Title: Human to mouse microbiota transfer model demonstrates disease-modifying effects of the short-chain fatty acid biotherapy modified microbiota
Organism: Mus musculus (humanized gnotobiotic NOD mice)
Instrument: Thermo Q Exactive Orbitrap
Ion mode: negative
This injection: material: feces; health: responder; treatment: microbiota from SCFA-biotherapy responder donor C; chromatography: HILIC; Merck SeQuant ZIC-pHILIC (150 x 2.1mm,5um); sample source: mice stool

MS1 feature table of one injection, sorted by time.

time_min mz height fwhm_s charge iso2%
10.42 245.0298 1.4e6 15 - -
10.42 157.0504 1.3e6 31 - -
10.42 326.1092 4.6e5 19 - -
10.42 214.0181 4.0e5 9 - -
10.42 194.0460 3.9e5 9 - -
10.42 151.0610 3.9e5 12 - -
10.42 431.0822 3.2e5 16 - -
10.43 214.0720 2.5e6 21 - -
10.43 271.0818 1.3e6 26 - -
10.43 158.0639 1.0e6 16 - -
10.43 488.1884 6.7e5 14 - -
10.43 393.1512 5.3e5 8 - -
10.43 273.0967 5.1e5 15 - -
10.45 308.0803 7.4e5 19 - -
10.45 265.0930 6.7e5 18 - -
10.45 155.0347 6.5e5 18 - -
10.45 159.5350 5.9e5 17 - -
10.45 341.1819 4.7e5 15 - -
10.45 288.0845 4.5e5 10 - -
10.45 334.1135 4.2e5 27 - -
10.45 433.1122 3.4e5 5 - -
10.45 140.0352 3.3e5 32 - -
10.45 184.0249 2.9e5 11 - -
10.46 164.5494 1.6e6 24 - -
10.46 286.0543 1.6e6 27 - -
10.46 173.0817 1.1e6 54 - -
10.46 445.1132 4.7e5 12 - -
10.46 140.0714 4.6e5 40 - -
10.46 206.0806 4.0e5 6 - -
10.46 466.1565 3.1e5 13 - -
10.46 87.0449 2.9e5 15 - -
10.46 117.0555 2.9e5 9 - -
10.48 364.1245 8.2e5 32 - -
10.48 287.1030 7.8e5 14 - -
10.48 335.1332 6.3e5 12 - -
10.48 94.0296 5.9e5 20 - -
10.48 327.0934 5.1e5 11 - -
10.48 186.0407 5.1e5 17 - -
10.48 225.1246 4.8e5 9 - -
10.48 357.1423 4.6e5 17 - -
10.48 258.0762 3.8e5 15 - -
10.48 303.1443 3.4e5 13 - -
10.48 236.0556 3.1e5 6 - -
10.49 396.1289 5.8e5 21 - -
10.49 444.1855 5.4e5 18 - -
10.49 289.1652 5.3e5 17 - -
10.49 374.1565 5.0e5 26 - -
10.49 318.1388 4.7e5 15 - -
10.49 201.9968 4.1e5 10 - -
10.49 300.1381 3.9e5 13 - -
10.49 216.0596 3.8e5 10 - -
10.49 408.1334 3.7e5 5 - -
10.49 397.1599 3.5e5 30 - -
10.49 150.0172 3.3e5 8 - -
10.51 202.0462 1.6e6 31 - -
10.51 263.0772 7.6e5 64 - -
10.51 152.0356 7.5e5 15 - -
10.51 313.1152 6.6e5 20 - -
10.51 428.0862 6.6e5 22 - -
10.51 473.1775 4.5e5 28 - -
10.51 267.0984 3.9e5 24 - -
10.51 428.1367 3.7e5 6 - -
10.51 224.0652 3.3e5 9 - -
10.52 320.0771 2.0e6 16 - -
10.52 455.1773 1.7e6 13 1 -
10.52 396.1883 1.3e6 15 - -
10.52 213.0238 1.2e6 26 - -
10.52 134.0489 1.1e6 22 - -
10.52 277.0386 8.0e5 10 - -
10.52 490.1555 7.1e5 11 - -
10.52 255.0984 7.0e5 39 - -
10.52 87.0086 6.4e5 12 - -
10.52 117.0191 5.0e5 35 - -
10.52 307.0491 4.9e5 14 - -
10.52 209.0455 3.5e5 13 - -
10.52 185.0643 3.1e5 11 - -
10.54 283.0939 1.9e6 16 - -
10.54 191.0124 8.2e5 11 - -
10.54 538.1268 5.4e5 27 - -
10.54 308.0360 4.9e5 21 - -
10.54 191.0201 4.8e5 18 - -
10.54 516.2299 4.6e5 9 - -
10.54 470.1895 4.0e5 9 - -
10.54 152.0084 3.9e5 13 - -
10.56 202.0874 2.7e6 25 - -
10.56 202.0975 1.8e6 29 - -
10.56 526.1770 1.5e6 17 - -
10.56 345.0800 1.3e6 16 - -
10.56 268.0585 1.0e6 15 2 -
10.56 311.1243 9.8e5 32 - -
10.56 114.0558 9.7e5 25 - -
10.56 307.1031 5.4e5 39 - -
10.56 180.0524 4.3e5 13 - -
10.56 355.0819 4.2e5 6 - -
10.56 150.0557 4.1e5 18 - -
10.56 441.1022 3.6e5 5 - -
10.56 156.0303 3.2e5 15 - -
10.56 434.1291 2.9e5 8 - -
10.57 252.0987 2.6e6 15 - -
10.57 184.0613 2.2e6 21 - -
10.57 777.2651 1.4e6 20 1 -
10.57 365.1537 1.1e6 13 - -
10.57 387.1397 1.0e6 13 - -
10.57 103.0399 6.9e5 13 - -
10.57 229.1078 5.6e5 22 - -
10.57 294.0987 5.5e5 25 - -
10.57 99.0450 5.3e5 19 - -
10.57 114.9361 4.9e5 10 - -
10.57 351.1557 3.6e5 15 - -
10.57 108.0503 2.9e5 6 - -
10.59 204.0510 2.6e6 15 - -
10.59 427.1320 1.6e6 25 - -
10.59 114.0194 1.4e6 17 - -
10.59 268.0439 1.3e6 26 - -
10.59 142.0506 9.9e5 32 - -
10.59 199.0974 8.9e5 21 - -
10.59 449.1135 4.4e5 5 - -
10.59 367.1144 3.9e5 7 - -
10.59 241.1204 3.9e5 15 - -
10.59 113.0354 3.7e5 13 - -
10.59 329.1341 3.7e5 10 - -
10.60 243.1236 2.7e6 15 1 -
10.60 407.1298 2.1e6 14 - -
10.60 342.1310 1.2e6 32 - -
10.60 181.5718 8.6e5 15 - -
10.60 180.0444 7.1e5 12 - -
10.60 248.0172 6.8e5 15 - -
10.60 330.0178 4.6e5 23 - -
10.60 184.0328 4.1e5 18 - -
10.60 548.1568 4.0e5 5 - -
10.60 239.1035 3.6e5 45 - -
10.60 170.0571 3.4e5 5 - -
10.62 370.0597 1.3e6 15 - -
10.62 139.0511 6.8e5 22 - -
10.62 112.0402 3.1e5 12 - -
10.63 202.0404 2.3e6 10 - -
10.63 94.9805 2.0e6 149 - -
10.63 202.1086 1.8e6 5 - -
10.63 264.0459 1.5e6 26 - -
10.63 121.0581 9.3e5 13 - -
10.63 243.0171 8.2e5 40 - -
10.63 376.1144 5.6e5 10 - -
10.63 214.0824 5.2e5 32 - -
10.63 141.0556 4.5e5 20 - -
10.63 282.2514 4.2e5 13 - -
10.63 233.0099 4.2e5 13 - -
10.63 189.0513 3.4e5 11 - -
10.65 277.0925 2.9e6 65 - -
10.65 185.0564 1.6e6 25 - -
10.65 201.0512 1.2e6 17 - -
10.65 361.1130 1.2e6 19 - -
10.65 171.0297 3.6e5 10 - -
10.65 391.1235 3.4e5 13 - -
10.65 240.0980 3.2e5 5 - -
10.66 238.0718 9.5e5 20 - -
10.66 260.1134 6.3e5 28 - -
10.66 277.2163 4.1e5 7 - -
10.68 341.1470 2.4e6 26 1 -
10.68 537.1237 1.6e6 23 - -
10.68 206.0137 1.4e6 5 - -
10.68 162.0769 1.2e6 24 - -
10.68 181.0868 7.1e5 30 - -
10.68 303.1198 5.5e5 28 - -
10.68 248.0774 5.5e5 17 - -
10.68 228.9317 4.7e5 7 - -
10.68 342.1670 4.3e5 5 - -
10.68 250.0932 4.3e5 30 - -
10.68 206.9492 3.7e5 5 - -
10.68 116.0715 3.4e5 6 - -
10.69 149.0453 1.8e6 23 - -
10.69 187.0722 1.3e6 28 - -
10.69 171.1024 8.9e5 58 - -
10.69 332.1215 8.1e5 18 - -
10.69 328.1513 6.8e5 25 - -
10.69 316.1507 4.7e5 13 - -
10.69 213.0406 3.3e5 9 - -
10.71 205.0351 1.3e6 15 - -
10.71 339.0719 1.1e6 14 - -
10.71 229.0825 8.1e5 13 - -
10.71 173.0929 7.9e5 12 - -
10.71 431.1069 6.6e5 9 - -
10.71 218.1114 5.7e5 26 - -
10.71 333.1295 5.4e5 17 - -
10.71 136.0400 4.7e5 25 - -
10.71 208.0286 3.7e5 7 - -
10.72 237.0614 2.0e6 13 - -
10.72 579.1462 1.4e6 15 - -
10.72 298.1046 4.8e5 10 - -
10.74 202.0362 7.7e5 5 - -
10.74 596.1318 6.1e5 14 - -
10.74 470.1520 4.8e5 9 - -
10.74 354.1307 4.5e5 7 - -
10.75 297.0613 1.7e6 17 - -
10.75 221.0122 1.0e6 13 - -
10.75 224.0926 1.0e6 15 - -
10.75 530.1501 1.0e6 9 - -
10.75 197.0565 8.3e5 7 - -
10.75 346.1615 7.8e5 15 - -
10.75 347.1859 6.1e5 23 - -
10.75 301.1042 5.5e5 17 - -
10.75 215.1032 5.0e5 25 - -
10.75 184.0977 4.3e5 13 - -
10.77 180.9812 2.1e6 14 - -
10.77 327.1191 1.2e6 17 - -
10.77 432.0599 1.1e6 12 - -
10.77 293.1138 9.9e5 22 - -
10.77 270.0701 7.7e5 19 - -
10.77 167.0018 7.3e5 17 - -
10.77 118.0293 6.5e5 13 - -
10.77 481.1441 5.0e5 10 - -
10.77 108.0452 4.5e5 25 - -
10.77 334.0600 3.4e5 9 - -
10.78 206.0718 3.0e6 13 - -
10.78 595.1297 1.6e6 27 - -
10.78 288.1088 1.1e6 43 - -
10.78 151.0398 1.1e6 16 - -
10.78 180.0663 7.7e5 15 - -
10.78 353.0991 7.3e5 13 - -
10.78 277.1285 6.8e5 25 - -
10.78 457.0621 6.7e5 11 - -
10.78 211.0613 5.3e5 23 - -
10.78 91.0185 4.7e5 10 - -
10.80 242.0224 3.0e6 16 - -
10.80 268.0201 2.8e6 17 1 -
10.80 187.0610 1.9e6 27 - -
10.80 155.0097 1.6e6 14 - -
10.80 194.0569 1.3e6 25 - -
10.80 244.0189 1.3e6 13 - -
10.80 438.1036 1.1e6 10 - -
10.80 210.0766 9.8e5 15 - -
10.80 169.0504 9.1e5 15 - -
10.80 209.0533 9.0e5 6 - -
10.80 125.8997 8.3e5 192 - -
10.80 389.1556 7.8e5 34 - -
10.80 429.1983 7.3e5 35 - -
10.80 343.1622 5.6e5 8 - -
10.81 282.0288 2.3e6 16 - -
10.81 215.0825 2.0e6 19 - -
10.81 303.0718 1.1e6 24 - -
10.81 264.0736 1.0e6 22 - -
10.81 368.0981 8.0e5 18 - -
10.81 144.0451 7.4e5 15 - -
10.81 225.0769 6.8e5 15 - -
10.81 262.0934 6.2e5 26 - -
10.81 134.0608 6.0e5 19 - -
10.81 132.0451 5.7e5 12 - -
10.81 362.0620 4.6e5 12 - -
10.83 339.0925 2.2e6 19 - -
10.83 142.5427 1.5e6 6 - -
10.83 166.0544 1.3e6 210 - -
10.83 495.1234 8.8e5 12 - -
10.83 271.0933 7.3e5 15 - -
10.83 157.0616 6.7e5 37 - -
10.83 143.0347 6.7e5 8 - -
10.83 344.1456 5.9e5 9 - -
10.83 286.1050 5.7e5 20 - -
10.83 580.1482 5.4e5 15 - -
10.83 222.0080 4.8e5 11 - -
10.83 92.0655 4.6e5 25 - -
10.84 435.0800 2.6e6 12 1 -
10.84 473.1416 1.3e6 11 - -
10.84 269.0788 1.2e6 15 - -
10.84 93.0449 1.0e6 31 - -
10.84 111.0197 9.4e5 15 - -
10.84 303.1200 8.4e5 60 - -
10.84 157.0131 8.3e5 15 - -
10.84 518.0897 7.6e5 11 - -
10.84 290.0023 6.5e5 19 - -
10.84 270.0451 6.3e5 18 - -
10.84 283.2642 6.0e5 15 - -
10.84 315.1198 5.6e5 20 - -
10.84 220.0724 5.5e5 13 - -
10.84 115.0035 5.4e5 29 - -
10.84 244.0940 5.2e5 18 - -
10.84 223.0827 5.1e5 21 - -
10.84 194.9968 4.5e5 7 - -
10.86 496.1070 2.6e6 12 1 -
10.86 188.0351 2.3e6 15 - -
10.86 535.1522 2.2e6 9 - -
10.86 147.0307 1.8e6 31 - -
10.86 398.0545 9.3e5 7 - -
10.86 392.0971 6.5e5 15 - -
10.86 152.0248 6.4e5 11 - -
10.86 96.9595 5.9e5 11 - -
10.86 209.0121 4.5e5 8 - -
10.87 334.1040 9.2e5 15 - -
10.87 384.0929 6.4e5 9 - -
10.87 241.0828 5.6e5 24 - -
10.87 260.1137 5.0e5 11 - -
10.87 347.1859 3.8e5 15 - -
10.89 229.0188 2.0e6 21 - -
10.89 534.1691 1.5e6 12 - -
10.89 475.1286 8.8e5 14 - -
10.89 250.0098 6.9e5 15 - -
10.89 557.1359 6.7e5 12 - -
10.89 162.0630 5.5e5 17 - -
10.89 470.1883 4.3e5 39 - -
10.90 203.0670 1.7e6 16 - -
10.90 329.0478 1.6e6 18 - -
10.90 272.1254 1.2e6 22 - -
10.90 135.0660 1.1e6 15 - -
10.90 250.0389 6.5e5 11 - -
10.90 276.0977 5.3e5 9 - -
10.90 213.0879 4.5e5 13 - -
10.90 121.0293 3.9e5 21 - -
10.92 350.0711 2.3e6 14 - -
10.92 305.1254 2.3e6 15 1 -
10.92 153.0290 1.2e6 15 - -
10.92 433.0879 1.2e6 15 - -
10.92 318.0828 9.1e5 14 - -
10.92 339.1309 8.4e5 42 - -
10.92 128.0715 7.2e5 22 - -
10.92 150.0419 6.0e5 15 - -
10.92 218.1113 5.1e5 13 - -
10.93 288.0710 1.7e6 20 - -
10.93 365.0987 1.1e6 14 - -
10.93 322.1155 9.2e5 24 - -
10.93 131.0347 8.7e5 26 - -
10.93 397.1605 8.6e5 20 - -
10.93 275.0765 5.4e5 11 - -
10.93 258.0612 5.2e5 47 - -
10.93 96.9598 4.5e5 5 - -
10.93 248.0776 4.2e5 23 - -
10.95 206.0151 1.6e6 5 - -
10.95 184.0330 5.9e5 15 - -
10.95 306.0982 3.8e5 8 - -
10.95 138.0559 3.7e5 21 - -
10.95 180.0775 3.1e5 5 - -
10.95 179.0019 3.1e5 10 - -
10.96 120.0503 9.7e5 17 - -
10.96 108.0503 4.2e5 9 - -
10.96 328.1515 3.9e5 11 - -
10.96 555.2032 3.2e5 7 - -
10.98 317.1350 1.8e6 15 1 -
10.98 196.0285 5.2e5 15 - -
10.98 247.0823 4.0e5 26 - -
10.98 170.5617 3.6e5 11 - -
10.98 289.0718 3.0e5 6 - -
10.99 146.0457 2.5e6 29 - -
10.99 287.0963 1.3e6 14 - -
10.99 254.1030 6.9e5 22 - -
10.99 261.0615 5.2e5 15 - -
10.99 307.1032 4.3e5 61 - -
10.99 443.1777 3.5e5 28 - -
10.99 677.4950 3.2e5 26 - -
10.99 219.1754 3.1e5 38 - -
10.99 120.5521 3.0e5 5 - -
11.01 323.0780 6.2e5 25 - -
11.01 300.1386 4.7e5 8 - -
11.02 231.0506 2.5e6 25 - -
11.02 175.0246 1.2e6 14 - -
11.02 181.0870 8.5e5 12 - -
11.02 131.0906 6.6e5 14 - -
11.02 357.1411 3.5e5 7 - -
11.02 224.0565 3.2e5 5 - -
11.02 236.0550 2.9e5 17 - -
11.04 259.0933 1.4e6 15 - -
11.04 155.0351 5.3e5 15 - -
11.04 313.1165 5.3e5 15 - -
11.04 178.0716 4.8e5 15 - -
11.04 214.0447 4.4e5 13 - -
11.04 283.0936 4.1e5 15 - -
11.04 361.1117 4.1e5 14 - -
11.05 137.1044 2.3e6 15 - -
11.05 144.0300 5.5e5 22 - -
11.05 223.0611 5.0e5 16 - -
11.05 309.1451 4.0e5 14 - -
11.05 316.1515 3.8e5 34 - -
11.05 564.1425 3.4e5 19 - -
11.05 344.0980 2.9e5 22 - -
11.07 277.1291 7.5e5 23 - -
11.07 263.0892 3.5e5 17 - -
11.07 223.0720 3.3e5 10 - -
11.08 182.0127 1.0e6 13 - -
11.08 445.1386 5.3e5 16 - -
11.10 276.0735 2.1e6 15 1 -
11.10 261.1343 5.5e5 12 - -
11.10 265.0931 5.1e5 27 - -
11.10 181.0596 4.1e5 16 - -
11.10 374.1568 3.2e5 15 - -
11.10 225.0381 2.9e5 16 - -
11.10 447.2093 2.9e5 9 - -
11.12 182.0570 1.1e6 27 - -
11.12 154.0510 9.7e5 36 - -
11.12 189.0769 7.2e5 26 - -
11.12 369.1416 6.4e5 29 - -
11.12 298.0557 4.3e5 13 - -
11.13 174.0770 2.4e6 16 1 -
11.13 204.0301 1.9e6 15 - -
11.13 332.0775 8.9e5 18 - -
11.13 360.1414 6.4e5 33 - -
11.13 341.0870 5.6e5 21 - -
11.13 385.1723 4.2e5 18 - -
11.13 177.5694 3.6e5 27 - -
11.13 234.0517 3.4e5 13 - -
11.13 243.0616 3.1e5 25 - -
11.15 285.0612 5.1e5 26 - -
11.15 250.0718 4.1e5 20 - -
11.16 137.0355 1.0e6 24 - -
11.16 283.1300 3.3e5 17 - -
